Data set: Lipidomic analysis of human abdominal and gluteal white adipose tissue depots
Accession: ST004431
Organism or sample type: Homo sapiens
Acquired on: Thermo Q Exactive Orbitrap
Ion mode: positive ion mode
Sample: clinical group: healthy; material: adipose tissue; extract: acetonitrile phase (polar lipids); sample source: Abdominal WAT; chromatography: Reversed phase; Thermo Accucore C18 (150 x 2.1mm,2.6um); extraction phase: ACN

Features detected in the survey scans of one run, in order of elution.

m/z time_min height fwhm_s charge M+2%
358.855 7.03 1.3e5 361 - -
758.571 7.03 1.2e5 35 - -
422.883 7.03 1.1e5 232 - -
562.819 7.03 6.9e4 107 - -
375.845 7.03 6.9e4 179 - -
325.238 7.03 6.9e4 96 - -
260.158 7.03 6.4e4 54 - -
315.273 7.03 5.5e4 94 - -
287.149 7.03 5.4e4 32 - -
587.545 7.03 5.4e4 99 - -
430.915 7.08 5.6e5 284 - -
647.513 7.08 3.0e5 13 - -
326.342 7.08 2.7e5 54 - -
447.905 7.08 2.6e5 259 - -
266.173 7.08 2.4e5 43 - -
436.872 7.08 1.8e5 286 - -
437.876 7.08 1.8e5 262 - -
379.917 7.08 1.7e5 262 - -
798.566 7.08 1.5e5 43 - -
756.556 7.08 1.3e5 19 - -
530.443 7.08 1.3e5 56 - -
317.886 7.08 1.1e5 342 - -
494.831 7.08 1.0e5 174 - -
964.783 7.08 9.0e4 13 - -
659.289 7.08 8.8e4 29 - -
354.895 7.08 8.7e4 216 - -
749.400 7.08 8.7e4 19 - -
774.492 7.08 8.1e4 19 - -
294.241 7.08 7.9e4 13 - -
683.368 7.08 7.0e4 48 - -
257.100 7.08 6.9e4 61 - -
302.233 7.08 6.4e4 206 - -
259.191 7.08 5.7e4 37 - -
498.902 7.12 3.1e5 276 - -
420.886 7.12 3.1e5 275 - -
300.896 7.12 2.9e5 372 - -
294.939 7.12 1.8e5 273 - -
515.893 7.12 1.7e5 251 - -
971.754 7.12 1.3e5 24 1 -
426.842 7.12 1.3e5 286 - -
504.861 7.12 1.2e5 302 - -
505.865 7.12 1.1e5 278 - -
400.416 7.12 8.7e4 32 - -
521.851 7.12 7.3e4 91 - -
301.294 7.12 5.7e4 96 - -
272.223 7.12 5.6e4 93 - -
491.376 7.12 5.2e4 91 - -
673.529 7.17 4.1e5 13 1 -
371.102 7.17 1.6e5 32 - -
612.165 7.17 1.2e5 24 1 -
969.739 7.17 8.6e4 16 - -
464.896 7.17 6.6e4 104 - -
439.817 7.17 5.6e4 32 - -
469.392 7.21 1.5e5 19 - -
710.492 7.21 9.6e4 13 - -
412.854 7.21 6.6e4 195 - -
316.285 7.21 5.1e4 24 - -
420.406 7.25 2.6e5 43 1 -
340.358 7.25 1.1e5 265 - -
641.839 7.25 6.9e4 192 - -
403.379 7.30 9.0e4 40 - -
443.833 7.30 6.2e4 86 - -
784.586 7.30 5.3e4 46 - -
411.120 7.30 4.8e4 24 - -
554.420 7.34 2.3e5 11 - -
429.261 7.34 5.6e4 27 - -
409.273 7.34 5.4e4 27 - -
497.425 7.34 5.2e4 16 - -
867.785 7.34 4.7e4 35 - -
776.580 7.39 1.3e5 16 - -
890.782 7.39 6.7e4 29 - -
556.423 7.39 6.3e4 21 - -
476.359 7.39 4.3e4 16 - -
441.889 7.43 5.9e4 43 - -
583.379 7.48 2.9e5 292 - -
537.315 7.48 2.9e5 11 - -
426.322 7.48 1.6e5 21 - -
851.638 7.48 1.2e5 16 - -
359.353 7.48 9.9e4 35 - -
376.379 7.48 8.9e4 35 - -
372.067 7.48 8.9e4 131 - -
283.227 7.48 6.0e4 104 - -
285.299 7.48 5.0e4 32 - -
290.867 7.52 1.3e5 369 - -
334.876 7.52 6.6e4 91 - -
301.901 7.52 6.0e4 48 - -
859.609 7.52 5.2e4 11 - -
561.867 7.52 5.0e4 16 - -
374.579 7.52 4.8e4 24 - -
715.474 7.52 4.8e4 35 - -
454.867 7.52 4.2e4 30 - -
573.851 7.56 8.8e4 240 - -
408.920 7.56 4.9e4 46 - -
448.392 7.61 4.2e5 8 - -
431.353 7.61 1.7e5 11 - -
402.359 7.61 5.1e4 22 - -
482.857 7.61 4.7e4 30 - -
449.359 7.66 2.8e5 27 - -
427.379 7.66 2.1e5 22 - -
472.438 7.66 1.4e5 27 - -
444.406 7.66 1.3e5 24 - -
561.320 7.66 7.5e4 19 - -
391.830 7.66 6.5e4 72 - -
725.522 7.66 5.5e4 62 2 -
661.529 7.70 1.9e5 16 - -
470.421 7.70 1.2e5 54 - -
556.366 7.70 9.8e4 24 - -
514.377 7.70 6.7e4 109 - -
486.380 7.70 5.6e4 70 - -
342.264 7.70 4.9e4 24 - -
630.806 7.70 4.7e4 16 - -
802.597 7.75 1.4e5 40 - -
307.191 7.75 1.1e5 292 - -
747.463 7.75 4.5e4 22 - -
425.364 7.79 2.2e5 48 1 -
800.582 7.79 2.0e5 14 1 -
644.494 7.79 5.0e4 67 - -
506.422 7.83 2.3e5 32 1 -
414.432 7.83 2.1e5 38 1 -
535.401 7.83 1.7e5 13 - -
640.835 7.83 5.8e4 80 - -
704.011 7.83 5.6e4 11 - -
463.320 7.83 5.3e4 35 - -
483.346 7.88 6.0e5 35 1 -
461.364 7.88 4.2e5 35 - -
804.555 7.88 2.3e5 35 1 33
499.321 7.88 1.1e5 32 - -
702.539 7.88 7.7e4 150 - -
317.116 7.88 7.5e4 120 - -
651.868 7.88 6.9e4 190 - -
507.139 7.88 5.6e4 51 - -
395.289 7.88 5.4e4 38 - -
341.270 7.88 5.1e4 22 - -
558.858 7.88 5.1e4 38 - -
709.827 7.88 4.7e4 32 - -
352.358 7.93 9.8e4 35 - -
687.545 7.93 9.2e4 19 - -
479.263 7.93 6.3e4 54 - -
409.272 7.93 5.5e4 27 - -
267.232 7.93 4.7e4 13 - -
439.817 7.97 6.5e4 29 - -
337.274 7.97 5.2e4 19 - -
488.874 8.01 2.1e5 246 - -
270.280 8.01 9.2e4 190 - -
446.889 8.01 6.8e4 171 - -
346.881 8.01 5.1e4 48 - -
505.352 8.01 4.9e4 13 - -
263.165 8.01 4.5e4 11 - -
808.514 8.06 2.7e5 11 - -
490.402 8.06 8.9e4 11 - -
546.833 8.06 6.5e4 131 - -
411.173 8.06 5.7e4 78 - -
666.453 8.06 5.7e4 11 - -
854.571 8.10 1.8e5 13 - -
778.539 8.10 1.0e5 19 - -
803.601 8.10 6.8e4 32 - -
474.344 8.10 5.7e4 24 - -
424.203 8.10 4.9e4 48 - -
907.532 8.15 5.3e5 13 1 -
881.516 8.15 4.8e5 8 - -
625.521 8.15 4.5e5 13 - -
599.505 8.15 4.2e5 11 - -
885.551 8.15 4.1e5 8 1 -
859.535 8.15 3.6e5 11 - -
929.515 8.15 2.9e5 8 1 -
530.443 8.15 2.7e5 19 1 -
356.289 8.15 1.3e5 27 - -
545.383 8.15 1.1e5 21 - -
558.474 8.15 7.1e4 19 - -
287.149 8.15 5.5e4 51 - -
850.253 8.19 6.4e5 11 1 59
686.183 8.19 9.4e4 11 - -
500.396 8.19 6.2e4 48 - -
532.386 8.19 5.6e4 54 - -
458.349 8.19 5.4e4 48 - -
259.191 8.19 5.3e4 35 - -
371.280 8.19 5.1e4 46 - -
257.100 8.19 4.8e4 24 - -
562.568 8.24 1.6e5 13 - -
461.830 8.24 6.3e4 117 - -
267.160 8.24 5.0e4 35 - -
734.498 8.28 1.4e5 11 - -
776.581 8.28 9.9e4 21 - -
475.380 8.28 8.1e4 40 - -
345.264 8.28 6.2e4 131 - -
623.454 8.28 4.8e4 27 - -
467.318 8.32 3.0e5 13 - -
784.514 8.32 2.4e5 11 - -
462.363 8.32 2.0e5 16 - -
497.361 8.32 9.1e4 37 - -
355.070 8.32 8.0e4 11 - -
292.864 8.32 5.8e4 75 - -
341.269 8.32 5.0e4 16 - -
547.493 8.37 8.0e4 40 - -
558.437 8.37 6.3e4 75 - -
697.527 8.41 5.6e5 13 1 -
378.901 8.46 7.1e4 96 - -
255.196 8.46 7.0e4 144 - -
261.093 8.46 6.1e4 19 - -
752.641 8.46 5.9e4 19 - -
306.243 8.46 5.5e4 86 - -
651.336 8.46 5.4e4 56 - -
443.833 8.46 5.1e4 19 - -
741.482 8.50 4.5e5 11 - -
576.467 8.50 3.5e5 19 1 -
569.365 8.50 2.2e5 19 - -
546.489 8.50 2.2e5 45 - -
791.530 8.50 1.2e5 11 - -
742.539 8.50 1.1e5 16 - -
421.336 8.50 8.0e4 133 - -
377.327 8.50 7.1e4 182 - -
862.751 8.50 5.8e4 35 - -
476.309 8.50 5.3e4 104 - -
569.386 8.55 3.7e5 16 1 -
978.835 8.55 2.6e5 11 - -
564.430 8.55 2.5e5 16 - -
782.496 8.55 2.5e5 11 - -
585.360 8.55 9.6e4 11 - -
592.461 8.55 8.6e4 11 - -
811.531 8.55 7.1e4 16 - -
490.376 8.55 7.0e4 184 - -
267.232 8.55 5.6e4 43 - -
738.545 8.55 5.4e4 19 - -
500.396 8.59 6.3e4 53 - -
315.273 8.59 5.5e4 45 - -
847.605 8.64 2.3e5 11 - -
856.586 8.64 6.8e4 13 - -
513.420 8.64 5.4e4 82 - -
344.243 8.64 5.3e4 37 - -
752.521 8.68 2.1e5 19 1 -
874.558 8.68 8.4e4 13 - -
702.865 8.68 7.4e4 187 - -
263.165 8.68 5.3e4 24 - -
494.567 8.72 2.1e5 19 1 -
828.553 8.72 1.4e5 19 - -
792.578 8.72 1.2e5 13 - -
268.199 8.72 8.3e4 209 - -
272.222 8.72 5.5e4 29 - -
874.786 8.72 5.1e4 40 - -
1194.821 8.77 4.4e5 8 1 -
808.516 8.77 9.2e4 35 - -
289.274 8.77 6.6e4 32 - -
409.272 8.77 5.8e4 35 - -
786.529 8.81 6.0e5 27 1 12
810.529 8.81 2.1e5 16 - -
698.501 8.81 1.3e5 11 - -
727.576 8.81 9.7e4 19 - -
530.442 8.81 7.4e4 27 - -
742.563 8.86 4.3e5 8 - -
538.557 8.86 7.1e4 11 - -
532.386 8.86 5.4e4 21 - -
527.906 8.86 5.2e4 29 - -
409.311 8.90 3.4e5 11 - -
511.378 8.90 5.5e4 13 - -
305.913 8.90 5.0e4 27 - -
262.888 8.90 4.6e4 24 - -
802.537 8.95 3.0e5 16 1 -
677.560 8.99 3.9e5 16 1 -
351.100 8.99 1.6e5 133 - -
634.877 8.99 1.4e5 232 - -
560.873 8.99 6.2e4 125 - -
558.437 8.99 5.9e4 29 - -
424.203 8.99 5.9e4 35 - -
479.262 8.99 5.4e4 35 - -
270.978 9.03 1.0e5 305 - -
271.190 9.03 5.8e4 37 - -
692.524 9.08 3.0e5 13 1 -
566.890 9.08 2.1e5 251 - -
337.236 9.08 6.0e4 123 - -
711.542 9.12 4.6e5 16 1 -
302.145 9.12 1.1e5 262 - -
337.274 9.12 8.5e4 40 - -
417.346 9.12 7.3e4 112 - -
251.001 9.12 7.0e4 174 - -
383.331 9.12 6.0e4 27 - -
325.201 9.12 5.5e4 56 - -
924.271 9.17 4.7e5 11 1 74
299.111 9.17 1.5e5 292 - -
494.830 9.17 8.3e4 37 - -
385.155 9.17 6.7e4 115 - -
481.285 9.17 5.8e4 40 - -
443.833 9.17 5.0e4 24 - -
336.129 9.21 9.4e4 187 - -
692.836 9.21 6.9e4 176 - -
349.061 9.21 5.7e4 48 - -
858.527 9.26 2.8e5 11 1 -
880.593 9.26 2.3e5 11 - -
738.509 9.26 2.2e5 11 - -
624.849 9.26 1.1e5 230 - -
369.264 9.30 6.8e4 35 - -
526.865 9.30 5.3e4 38 - -
715.576 9.35 2.0e5 19 - -
719.571 9.35 1.6e5 11 - -
794.570 9.35 1.6e5 24 1 -
610.578 9.35 1.3e5 11 - -
714.544 9.35 1.3e5 35 - -
449.361 9.35 1.0e5 16 - -
261.112 9.35 7.5e4 224 - -
301.293 9.35 6.9e4 51 - -
999.517 9.39 5.8e5 11 1 -
766.536 9.39 5.1e5 11 - -
640.588 9.39 4.0e5 16 1 -
1067.505 9.39 2.6e5 11 - -
854.570 9.39 2.5e5 16 - -
1016.507 9.39 2.4e5 11 - -
740.524 9.39 1.7e5 24 1 -
1051.480 9.39 1.5e5 11 - -
371.327 9.39 1.0e5 118 - -
544.423 9.39 1.0e5 113 - -
257.100 9.39 8.1e4 11 - -
683.603 9.39 7.8e4 118 - -
376.271 9.39 7.7e4 206 - -
259.191 9.39 6.7e4 40 - -
294.241 9.39 6.4e4 11 - -
820.740 9.39 6.4e4 43 - -
341.269 9.39 5.9e4 56 - -
558.474 9.43 4.0e5 14 1 -
383.316 9.43 3.3e5 11 - -
255.232 9.43 1.1e5 366 - -
370.129 9.43 8.0e4 195 - -
586.505 9.43 7.8e4 11 - -
638.573 9.43 7.4e4 193 - -
530.442 9.43 6.1e4 19 - -
261.093 9.43 5.9e4 56 - -
784.511 9.48 5.1e5 14 - -
592.458 9.48 3.6e5 14 - -
806.493 9.48 3.6e5 14 - -
585.356 9.48 2.5e5 11 - -
577.520 9.48 1.6e5 24 - -
433.368 9.48 1.4e5 16 - -
325.238 9.48 6.5e4 72 - -
605.505 9.53 3.8e5 11 - -
786.543 9.53 1.9e5 22 1 -
866.781 9.53 1.1e5 265 - -
257.137 9.53 6.9e4 209 - -
289.274 9.53 6.2e4 14 - -
834.527 9.57 6.4e5 13 1 -
856.509 9.57 3.4e5 11 - -
590.599 9.57 1.6e5 13 - -
716.556 9.57 1.4e5 30 - -
838.560 9.62 6.4e5 19 1 -
372.137 9.66 1.1e5 232 - -
259.133 9.66 8.6e4 214 - -
793.593 9.71 4.2e5 14 - -
752.559 9.71 3.6e5 14 - -
862.625 9.71 3.5e5 14 - -
294.241 9.71 1.2e5 19 - -
328.082 9.71 8.9e4 230 - -
854.489 9.75 2.7e5 16 - -
812.599 9.75 1.0e5 14 - -
314.278 9.75 8.5e4 187 - -
269.248 9.75 7.7e4 260 - -
283.227 9.75 6.9e4 102 - -
783.514 9.80 5.9e5 14 - -
889.528 9.80 5.7e5 14 1 -
861.532 9.80 4.0e5 16 - -
898.553 9.80 3.6e5 11 - -
828.615 9.80 3.5e5 11 1 -
940.527 9.80 3.0e5 14 - -
739.597 9.80 2.7e5 14 - -
820.584 9.80 2.6e5 14 - -
929.519 9.80 2.3e5 11 - -
846.542 9.80 1.9e5 11 - -
603.535 9.80 1.9e5 14 - -
726.625 9.80 9.2e4 217 - -
997.507 9.80 9.1e4 11 - -
421.336 9.80 6.9e4 32 - -
703.627 9.84 5.5e5 16 - -
744.494 9.84 4.4e5 14 1 -
510.489 9.84 3.9e5 11 - -
755.038 9.84 1.9e5 14 - -
851.504 9.84 1.7e5 11 - -
856.582 9.84 1.3e5 14 - -
270.215 9.84 1.1e5 407 - -
526.362 9.84 9.3e4 137 - -
341.233 9.84 8.5e4 263 - -
296.231 9.84 7.6e4 380 - -
458.348 9.84 7.2e4 24 - -
385.347 9.89 4.7e5 13 - -
955.757 9.89 1.9e5 27 1 -
299.222 9.89 1.2e5 86 - -
277.129 9.89 1.1e5 370 - -
279.181 9.89 9.9e4 129 - -
342.374 9.89 8.2e4 246 - -
291.196 9.93 9.9e4 281 - -
265.217 9.93 9.6e4 158 - -
280.236 9.93 9.2e4 260 - -
822.539 9.98 6.3e5 11 - -
812.555 9.98 6.2e5 11 1 -
816.591 9.98 5.1e5 13 - -
518.494 9.98 3.9e5 13 - -
754.573 9.98 3.7e5 27 - -
792.550 9.98 3.6e5 19 2 -
891.547 9.98 3.1e5 14 - -
807.066 9.98 2.5e5 19 - -
806.061 9.98 2.2e5 21 - -
942.544 9.98 1.7e5 16 - -
922.479 9.98 1.7e5 33 - -
767.064 9.98 1.6e5 13 - -
373.296 9.98 1.1e5 316 - -
